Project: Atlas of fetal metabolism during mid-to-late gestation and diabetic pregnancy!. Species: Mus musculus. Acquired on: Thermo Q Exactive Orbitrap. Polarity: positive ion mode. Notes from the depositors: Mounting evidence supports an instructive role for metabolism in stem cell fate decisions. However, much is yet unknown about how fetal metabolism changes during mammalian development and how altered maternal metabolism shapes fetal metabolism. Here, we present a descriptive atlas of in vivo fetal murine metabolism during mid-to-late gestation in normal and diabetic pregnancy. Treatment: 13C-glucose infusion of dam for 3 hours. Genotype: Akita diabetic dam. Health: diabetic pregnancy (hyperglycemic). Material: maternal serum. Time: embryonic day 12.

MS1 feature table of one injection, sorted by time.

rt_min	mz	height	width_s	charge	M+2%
6.19	162.1256	9.6e4	12	-	-
6.19	273.1214	8.8e4	12	-	-
6.19	875.2305	8.0e4	16	2	-
6.19	873.7274	7.7e4	31	2	-
6.19	133.0207	7.6e4	15	-	-
6.19	254.1334	7.3e4	12	-	-
6.19	972.2548	6.6e4	38	-	-
6.19	947.4616	5.7e4	22	2	-
6.19	182.0169	4.9e4	19	-	-
6.19	411.1442	4.3e4	12	-	-
6.19	182.1468	4.1e4	16	-	-
6.24	122.0764	3.9e5	22	-	-
6.24	162.1190	2.8e5	16	-	-
6.24	160.1545	2.7e5	15	-	-
6.24	160.1860	2.5e5	12	-	-
6.24	162.0556	2.4e5	25	-	-
6.24	122.0847	2.3e5	22	-	-
6.24	365.1725	2.2e5	19	1	-
6.24	123.0781	2.0e5	22	-	-
6.24	160.1092	2.0e5	16	-	-
6.24	160.1251	1.8e5	9	-	-
6.24	971.0312	1.7e5	38	1	-
6.24	160.1397	1.6e5	19	-	-
6.24	876.1329	1.3e5	25	2	-
6.24	122.0625	1.3e5	16	-	-
6.24	160.0775	1.2e5	25	-	-
6.24	122.0993	1.2e5	19	-	-
6.24	162.1209	1.1e5	22	-	-
6.24	971.5882	9.7e4	41	-	-
6.24	968.2480	9.6e4	41	1	-
6.24	255.1538	9.4e4	16	-	-
6.24	971.8120	8.9e4	28	-	-
6.24	162.0974	7.5e4	19	-	-
6.24	162.1001	7.4e4	16	-	-
6.24	875.4299	4.9e4	41	-	-
6.24	160.1185	4.8e4	12	-	-
6.24	973.1428	4.4e4	19	-	-
6.24	414.2246	3.0e4	13	-	-
6.24	330.1683	3.0e4	69	-	-
6.24	237.1953	2.7e4	98	-	-
6.24	260.1230	2.4e4	25	-	-
6.29	162.0881	3.9e5	22	1	-
6.29	162.1046	3.3e5	16	-	-
6.29	162.1061	3.0e5	16	-	-
6.29	162.0585	2.9e5	22	-	-
6.29	164.1158	2.6e5	19	-	-
6.29	162.1177	1.9e5	19	-	-
6.29	144.0627	1.8e5	22	-	-
6.29	162.1026	1.2e5	16	-	-
6.29	188.0345	1.2e5	19	-	-
6.29	162.0836	1.1e5	16	-	-
6.29	876.5339	1.1e5	31	-	-
6.29	161.1298	9.5e4	19	-	-
6.29	875.9329	9.5e4	35	-	-
6.29	274.1861	7.2e4	22	-	-
6.29	162.1230	6.4e4	19	-	-
6.29	973.3677	5.0e4	16	-	-
6.29	232.1171	5.0e4	31	-	-
6.29	320.1437	4.9e4	31	-	-
6.29	360.2113	4.8e4	28	-	-
6.29	287.1258	4.7e4	13	-	-
6.29	175.0446	4.4e4	13	-	-
6.29	292.1852	4.3e4	22	-	-
6.29	154.0438	3.7e4	129	-	-
6.29	219.0708	3.7e4	13	-	-
6.29	326.0127	3.3e4	28	-	-
6.29	155.1538	2.9e4	22	-	-
6.34	162.0910	3.5e5	19	1	-
6.34	122.0970	2.6e5	16	-	-
6.34	144.1014	2.3e5	22	-	-
6.34	160.1869	2.0e5	19	-	-
6.34	160.1115	1.9e5	13	-	-
6.34	160.1568	1.5e5	10	-	-
6.34	213.0628	1.4e5	19	-	-
6.34	206.0440	1.1e5	38	-	-
6.34	873.4282	1.1e5	31	-	-
6.34	296.1802	7.5e4	16	-	-
6.34	219.0967	7.1e4	62	-	-
6.34	876.7345	6.9e4	44	-	-
6.34	175.0837	6.1e4	13	-	-
6.34	176.1047	6.0e4	19	-	-
6.34	876.8347	5.9e4	28	-	-
6.34	871.8252	5.9e4	41	-	-
6.34	226.0539	5.3e4	25	-	-
6.34	234.1326	5.2e4	116	-	-
6.34	385.1273	5.2e4	22	-	-
6.34	173.0551	5.1e4	25	-	-
6.34	213.0838	4.8e4	25	-	-
6.34	160.1608	4.6e4	13	-	-
6.34	112.0757	4.1e4	35	-	-
6.34	146.9798	3.2e4	91	-	-
6.34	116.1433	3.2e4	19	-	-
6.34	281.2657	3.2e4	26	-	-
6.34	266.1224	2.4e4	22	-	-
6.40	247.1279	1.6e5	19	-	-
6.40	246.1802	7.4e4	19	-	-
6.40	349.2067	6.6e4	13	-	-
6.40	220.0808	6.1e4	35	-	-
6.40	386.1938	6.0e4	19	-	-
6.40	104.0988	4.4e4	38	-	-
6.40	874.9282	4.3e4	13	-	-
6.40	871.9248	2.7e4	22	-	-
6.45	830.3638	9.5e4	22	2	-
6.45	276.1432	8.3e4	16	-	-
6.45	212.9988	4.1e4	16	-	-
6.45	378.1378	3.1e4	13	-	-
6.45	276.1544	2.5e4	16	-	-
6.45	423.1810	2.2e4	13	-	-
6.45	156.1015	2.2e4	16	-	-
6.50	163.0530	2.3e5	78	-	-
6.50	158.1172	7.6e4	32	-	-
6.50	147.0218	7.1e4	26	-	-
6.50	129.0655	4.9e4	19	-	-
6.50	133.0969	4.7e4	19	-	-
6.50	177.0864	3.5e4	22	-	-
6.50	192.1224	3.2e4	22	-	-
6.50	145.0968	1.7e4	16	-	-
6.56	274.1095	6.6e4	22	-	-
6.56	230.1014	6.2e4	38	-	-
6.56	342.2009	5.9e4	13	-	-
6.56	419.1365	5.5e4	19	-	-
6.56	402.1037	5.2e4	22	-	-
6.56	221.0176	2.6e4	13	-	-
6.61	315.1570	2.4e5	25	-	-
6.61	202.0678	1.5e5	31	-	-
6.61	199.0360	1.1e5	22	-	-
6.61	361.1702	1.0e5	16	-	-
6.61	391.1728	8.9e4	13	-	-
6.61	185.0552	7.1e4	16	-	-
6.61	262.1277	5.8e4	16	-	-
6.61	104.0588	4.6e4	38	-	-
6.61	247.0569	4.4e4	16	-	-
6.61	149.1280	4.3e4	16	-	-
6.61	201.1227	3.9e4	19	-	-
6.61	337.0626	3.9e4	13	-	-
6.61	250.0733	2.7e4	19	-	-
6.61	182.1898	2.3e4	16	-	-
6.61	261.1197	1.6e4	13	-	-
6.61	434.3321	1.4e4	13	-	-
6.66	191.0169	9.4e4	16	-	-
6.66	275.1338	5.7e4	19	-	-
6.66	334.1383	5.0e4	19	-	-
6.66	180.0590	4.8e4	27	-	-
6.66	346.0513	4.7e4	13	-	-
6.66	180.0214	4.5e4	24	-	-
6.66	615.3432	3.8e4	16	-	-
6.66	275.1226	3.8e4	22	-	-
6.66	180.0944	3.3e4	16	-	-
6.72	212.0591	2.0e5	46	-	-
6.72	212.1302	1.7e5	24	-	-
6.72	186.0616	1.4e5	16	-	-
6.72	168.0763	1.3e5	24	-	-
6.72	351.1569	1.3e5	16	-	-
6.72	248.1118	1.0e5	15	-	-
6.72	290.1528	9.6e4	21	-	-
6.72	212.1240	9.4e4	18	-	-
6.72	211.0877	8.3e4	18	-	-
6.72	122.0966	7.1e4	16	-	-
6.72	315.0785	6.5e4	21	-	-
6.72	313.9819	6.3e4	12	-	-
6.72	308.1756	5.0e4	18	-	-
6.72	287.1425	4.7e4	15	-	-
6.72	190.0493	4.4e4	22	-	-
6.72	174.0327	3.9e4	53	-	-
6.72	318.9375	3.6e4	13	-	-
6.72	220.1169	3.0e4	22	-	-
6.76	212.0136	2.2e5	18	-	-
6.76	256.1015	2.0e5	15	-	-
6.76	176.1276	1.9e5	18	-	-
6.76	206.1324	9.6e4	15	-	-
6.76	210.0606	9.3e4	21	-	-
6.76	263.1105	8.4e4	15	-	-
6.76	304.0851	8.4e4	12	-	-
6.76	212.0719	8.0e4	24	-	-
6.76	322.1053	6.9e4	15	-	-
6.76	193.0943	6.7e4	27	-	-
6.76	238.0913	5.1e4	25	-	-
6.76	383.2019	4.9e4	15	-	-
6.76	757.0141	4.8e4	12	-	-
6.76	349.1162	4.7e4	18	-	-
6.76	759.0106	4.4e4	12	-	-
6.76	226.1078	4.1e4	15	-	-
6.82	189.1058	3.5e5	18	-	-
6.82	198.0680	2.8e5	18	1	-
6.82	122.0268	2.6e5	37	-	-
6.82	176.0773	2.4e5	15	-	-
6.82	287.1339	2.4e5	15	-	-
6.82	166.0697	2.1e5	15	-	-
6.82	165.0752	2.0e5	15	-	-
6.82	212.0858	1.9e5	33	-	-
6.82	198.1057	1.7e5	12	-	-
6.82	116.0454	1.7e5	15	-	-
6.82	301.0733	1.6e5	18	-	-
6.82	350.1001	1.4e5	18	-	-
6.82	264.1067	1.4e5	24	-	-
6.82	181.0700	1.3e5	12	-	-
6.82	186.0958	1.0e5	15	-	-
6.82	198.1147	9.4e4	12	-	-
6.82	147.0647	9.3e4	15	-	-
6.82	210.0965	8.1e4	18	-	-
6.82	129.0543	7.4e4	15	-	-
6.82	198.0760	6.9e4	12	-	-
6.82	198.0818	6.8e4	12	-	-
6.82	192.0497	6.5e4	18	-	-
6.82	198.1095	6.2e4	18	-	-
6.82	192.0860	5.1e4	18	-	-
6.82	147.0395	4.7e4	12	-	-
6.82	228.1222	4.1e4	34	-	-
6.82	173.0803	3.7e4	18	-	-
6.86	223.0915	4.2e5	15	-	-
6.86	162.0755	3.8e5	37	1	14
6.86	182.0928	3.7e5	33	-	-
6.86	183.0960	3.3e5	18	1	47
6.86	310.1192	2.8e5	15	1	-
6.86	212.1114	2.6e5	21	-	-
6.86	212.0837	2.4e5	30	-	-
6.86	307.0249	2.3e5	18	-	-
6.86	274.0886	2.0e5	18	1	-
6.86	127.0387	1.9e5	18	-	-
6.86	224.0929	1.9e5	12	-	-
6.86	228.1070	1.8e5	15	-	-
6.86	85.0287	1.7e5	18	-	-
6.86	336.0516	1.6e5	15	-	-
6.86	169.0796	1.5e5	18	-	-
6.86	404.1006	1.5e5	21	-	-
6.86	302.1433	1.4e5	15	-	-
6.86	204.0859	1.3e5	18	-	-
6.86	293.0965	1.2e5	24	-	-
6.86	320.0728	1.2e5	12	-	-
6.86	146.0595	1.1e5	15	-	-
6.86	282.9401	1.1e5	18	-	-
6.86	307.1087	1.1e5	12	-	-
6.86	261.1370	1.0e5	18	-	-
6.86	197.0064	9.9e4	18	-	-
6.86	212.0806	9.4e4	24	-	-
6.86	193.0814	8.0e4	15	-	-
6.86	203.0144	7.1e4	21	-	-
6.86	280.1088	7.0e4	9	-	-
6.86	218.1015	6.4e4	15	-	-
6.86	199.0924	6.3e4	21	-	-
6.86	257.1484	4.8e4	28	-	-
6.86	180.1117	4.6e4	24	-	-
6.86	217.1062	4.2e4	116	-	-
6.86	246.1327	3.1e4	31	-	-
6.91	120.0524	4.1e5	12	-	-
6.91	303.1375	3.2e5	12	1	-
6.91	234.0962	3.1e5	18	-	-
6.91	338.0484	2.8e5	15	-	-
6.91	707.0727	2.7e5	15	-	-
6.91	198.0218	2.4e5	21	-	-
6.91	235.0915	2.1e5	37	-	-
6.91	310.1115	2.0e5	15	-	-
6.91	721.0517	1.9e5	15	-	-
6.91	340.0458	1.9e5	15	-	-
6.91	120.0584	1.9e5	21	-	-
6.91	208.0631	1.8e5	21	-	-
6.91	339.0755	1.8e5	18	-	-
6.91	332.0938	1.6e5	18	-	-
6.91	213.0935	1.6e5	30	-	-
6.91	239.1227	1.6e5	15	-	-
6.91	278.1083	1.4e5	18	-	-
6.91	446.0519	1.4e5	15	-	-
6.91	256.1644	1.3e5	30	-	-
6.91	429.1692	1.3e5	12	-	-
6.91	148.0598	1.3e5	43	-	-
6.91	151.0692	1.2e5	24	-	-
6.91	229.1114	1.2e5	15	-	-
6.91	179.0400	1.1e5	15	-	-
6.91	177.0429	1.1e5	15	-	-
6.91	79.2288	1.1e5	15	-	-
6.91	240.1166	1.1e5	15	-	-
6.91	444.0546	1.0e5	15	-	-
6.91	174.0755	9.4e4	18	-	-
6.91	235.0996	9.1e4	15	-	-
6.91	499.0547	9.1e4	15	-	-
6.91	216.0856	8.9e4	24	-	-
6.91	79.0069	8.7e4	12	-	-
6.91	198.0583	8.6e4	12	-	-
6.91	440.9832	8.2e4	12	-	-
6.91	342.0428	7.9e4	15	-	-
6.91	285.0458	7.6e4	12	-	-
6.91	497.0571	7.5e4	15	-	-
6.91	442.9812	7.4e4	15	-	-
6.91	237.1062	7.1e4	15	-	-
6.91	228.0856	6.2e4	15	-	-
6.91	287.0428	6.0e4	12	-	-
6.91	554.0532	5.9e4	12	-	-
6.91	292.1014	5.6e4	12	-	-
6.91	226.1275	5.1e4	18	-	-
6.91	383.2157	5.0e4	24	-	-
6.91	233.0621	4.8e4	18	-	-
6.91	313.1743	4.8e4	125	-	-
6.91	236.1030	4.6e4	15	-	-
6.96	229.1174	4.2e5	46	1	-
6.96	306.1473	3.7e5	15	-	-
6.96	212.0628	2.4e5	30	-	-
6.96	176.0910	2.2e5	18	-	-
6.96	212.1769	2.0e5	37	-	-
6.96	161.0914	1.8e5	18	-	-
6.96	308.1132	1.6e5	15	1	-
6.96	84.0447	1.6e5	15	-	-
6.96	179.0544	1.4e5	12	-	-
6.96	198.1726	1.1e5	24	-	-
6.96	178.0703	1.1e5	21	-	-
6.96	212.1735	9.8e4	33	-	-
6.96	218.1490	8.0e4	12	-	-
6.96	392.1194	7.2e4	21	-	-
6.96	135.0663	6.8e4	27	-	-
6.96	177.0686	6.1e4	12	-	-
6.96	212.1356	5.2e4	30	-	-
6.96	173.0915	4.9e4	24	-	-
6.96	278.0177	4.0e4	12	-	-
6.96	188.1276	3.6e4	30	-	-
7.01	120.0550	2.0e5	18	-	-
7.01	294.1169	1.4e5	18	-	-
7.01	358.1958	1.3e5	15	-	-
7.01	233.1122	1.3e5	25	-	-
7.01	124.0868	9.0e4	218	-	-
7.01	247.1392	8.0e4	15	-	-
7.01	263.0726	6.9e4	22	-	-
7.06	488.1756	3.7e5	19	-	-
7.06	156.0672	3.6e5	19	-	-
7.06	174.0866	3.6e5	22	-	-
7.06	133.0683	3.4e5	9	-	-
7.06	156.1025	3.2e5	16	-	-
7.06	494.1958	3.1e5	19	-	-
7.06	156.0848	3.1e5	19	-	-
7.06	156.0503	2.7e5	16	-	-
7.06	324.1482	2.6e5	19	-	-
7.06	156.0867	2.6e5	16	-	-
7.06	178.0581	2.2e5	15	-	-
7.06	489.1790	2.1e5	19	-	-
7.06	490.1820	1.8e5	15	-	-
7.06	156.0643	1.7e5	18	-	-
7.06	367.1628	1.6e5	12	-	-
7.06	194.1017	1.4e5	15	-	-
7.06	491.1856	1.3e5	12	-	-
7.06	487.1796	1.0e5	15	-	-
7.06	219.1330	1.0e5	12	-	-
7.06	321.1380	9.3e4	19	-	-
7.06	112.0868	9.2e4	25	-	-
7.06	222.0573	8.4e4	15	-	-
7.06	102.1278	6.7e4	37	-	-
7.06	231.1440	6.0e4	12	-	-
7.11	106.0862	1.3e5	16	-	-
7.11	111.0682	8.3e4	16	-	-
7.11	306.0600	8.2e4	12	-	-
7.11	206.1015	7.8e4	16	-	-
7.11	383.0845	5.6e4	16	-	-
7.11	396.1246	3.7e4	12	-	-
7.17	132.0260	3.8e5	13	-	-
7.17	397.1198	3.2e5	19	1	-
7.17	392.1024	2.0e5	22	-	-
7.17	90.0455	1.8e5	10	-	-
7.17	304.1488	1.8e5	25	-	-
7.17	393.1057	1.6e5	19	-	-
7.17	225.0455	1.5e5	18	-	-
7.17	392.1644	1.4e5	24	-	-
7.17	394.1097	1.3e5	19	-	-
7.17	390.1036	1.3e5	19	-	-
7.17	90.0633	1.3e5	15	-	-
7.17	250.0981	1.0e5	18	-	-
7.17	156.0594	9.3e4	16	-	-
7.17	385.1477	7.5e4	24	-	-
7.17	389.1542	6.3e4	18	-	-
7.17	281.0285	6.2e4	16	-	-
7.17	202.9751	5.3e4	31	-	-
7.17	203.0827	5.0e4	25	-	-
7.22	383.1141	4.2e5	15	1	-
7.22	244.0781	3.4e5	22	-	-
7.22	389.1342	3.2e5	15	1	-
7.22	90.0324	3.1e5	18	-	-
7.22	251.6516	2.6e5	15	-	-
7.22	386.1440	2.4e5	21	1	29
7.22	308.0896	2.3e5	42	-	-
7.22	502.2962	2.3e5	15	-	-
7.22	287.0885	2.2e5	15	-	-
7.22	208.0686	1.9e5	18	-	-
7.22	283.0403	1.8e5	15	-	-
7.22	385.1206	1.7e5	15	-	-
7.22	86.0604	1.6e5	21	-	-
7.22	245.0793	1.6e5	18	-	-
7.22	343.1517	1.4e5	15	-	-
7.22	386.1244	1.3e5	15	-	-
7.22	248.0938	1.2e5	13	-	-
7.22	91.0521	1.0e5	12	-	-
7.22	114.0548	9.5e4	22	-	-
7.22	616.1736	9.2e4	62	-	-
7.22	251.1227	8.2e4	13	-	-
7.27	458.1648	2.2e5	18	-	-
7.27	464.1852	2.1e5	15	-	-
7.27	459.1681	1.4e5	18	-	-
7.27	460.1717	1.1e5	15	-	-
7.27	103.1230	8.8e4	21	-	-
7.27	273.0171	8.4e4	21	-	-
7.27	291.1172	7.8e4	33	-	-
7.27	164.0910	7.1e4	28	-	-
7.27	301.1414	5.6e4	15	-	-
7.32	90.0783	3.9e5	12	-	-
7.32	218.0788	3.4e5	15	-	-
